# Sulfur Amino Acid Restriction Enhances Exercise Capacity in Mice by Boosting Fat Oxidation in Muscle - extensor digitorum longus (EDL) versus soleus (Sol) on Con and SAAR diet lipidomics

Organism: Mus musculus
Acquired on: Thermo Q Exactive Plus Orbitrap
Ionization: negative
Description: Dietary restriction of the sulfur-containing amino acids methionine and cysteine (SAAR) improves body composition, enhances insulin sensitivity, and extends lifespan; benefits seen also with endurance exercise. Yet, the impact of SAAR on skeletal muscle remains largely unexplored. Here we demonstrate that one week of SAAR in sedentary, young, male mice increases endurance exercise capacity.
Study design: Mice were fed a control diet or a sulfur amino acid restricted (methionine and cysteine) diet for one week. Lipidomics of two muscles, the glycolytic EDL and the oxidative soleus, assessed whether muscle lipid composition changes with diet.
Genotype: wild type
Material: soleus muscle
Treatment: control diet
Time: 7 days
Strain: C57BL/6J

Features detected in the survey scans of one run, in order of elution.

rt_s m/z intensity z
960 976.717 1.9e5 -
962 891.719 2.7e5 1
962 705.579 2.1e5 -
962 647.635 1.6e5 -
962 877.626 1.6e5 1
962 865.581 1.4e5 -
962 769.543 1.4e5 -
963 702.604 5.2e5 1
963 828.657 3.1e5 1
963 942.635 3.1e5 1
963 851.665 2.2e5 -
963 775.753 1.5e5 1
963 883.662 1.2e5 -
963 720.355 9.5e4 -
964 678.097 3.6e5 -
964 910.698 3.3e5 1
964 913.677 2.4e5 -
964 729.614 2.2e5 -
964 960.646 2.0e5 1
964 956.708 2.0e5 -
964 930.698 1.7e5 -
964 677.985 1.5e5 -
964 886.653 1.3e5 -
964 870.506 1.3e5 -
964 760.296 1.2e5 -
964 833.761 1.2e5 -
964 410.409 1.1e5 -
966 720.547 7.2e5 -
966 968.650 7.0e5 1
966 854.675 6.3e5 1
966 639.521 4.0e5 1
966 834.664 4.0e5 -
966 723.521 2.8e5 -
966 901.787 1.9e5 -
966 912.674 1.7e5 -
966 683.623 1.6e5 -
966 751.692 1.2e5 -
966 977.884 1.1e5 -
966 819.782 9.4e4 -
967 663.521 6.5e5 1
967 710.642 6.0e5 1
967 948.679 2.4e5 1
967 676.963 2.4e5 -
967 867.859 1.9e5 -
967 884.580 1.7e5 -
967 926.644 1.7e5 1
967 474.286 1.0e5 -
967 760.284 9.8e4 -
969 479.483 3.5e5 1
969 676.988 2.4e5 -
969 689.681 2.2e5 -
969 785.651 2.1e5 1
969 822.601 1.6e5 -
969 778.357 1.4e5 -
969 696.635 1.2e5 -
969 882.664 1.2e5 -
969 981.868 1.1e5 -
969 854.589 1.1e5 -
970 941.695 6.3e5 -
970 997.854 5.0e5 1
970 969.610 4.3e5 1
970 649.589 1.5e5 -
970 573.489 1.5e5 -
970 780.355 1.3e5 -
970 723.585 1.3e5 -
971 954.686 9.5e5 1
971 661.440 6.2e5 1
971 756.587 2.7e5 -
971 690.606 1.4e5 -
971 969.509 1.4e5 -
971 915.601 1.4e5 -
971 971.507 1.3e5 -
971 973.808 1.2e5 -
971 787.613 1.1e5 -
971 615.443 1.0e5 -
973 727.553 8.7e5 -
973 665.537 8.3e5 1
973 885.707 5.9e5 -
973 610.579 4.5e5 1
973 898.701 3.8e5 1
973 879.656 2.0e5 1
973 930.642 1.3e5 -
973 733.708 1.0e5 -
973 980.702 1.0e5 -
974 827.599 7.0e5 1
974 742.576 4.2e5 -
974 805.765 1.5e5 -
975 703.592 9.2e5 1
975 507.514 9.0e5 1
975 671.529 7.0e5 1
975 628.546 6.4e5 1
975 784.665 5.8e5 1
975 674.503 4.0e5 -
975 592.568 3.2e5 1
975 845.602 2.0e5 -
975 501.432 2.0e5 -
975 803.624 1.8e5 -
975 897.681 1.5e5 -
975 982.671 1.1e5 -
977 894.704 3.6e5 1
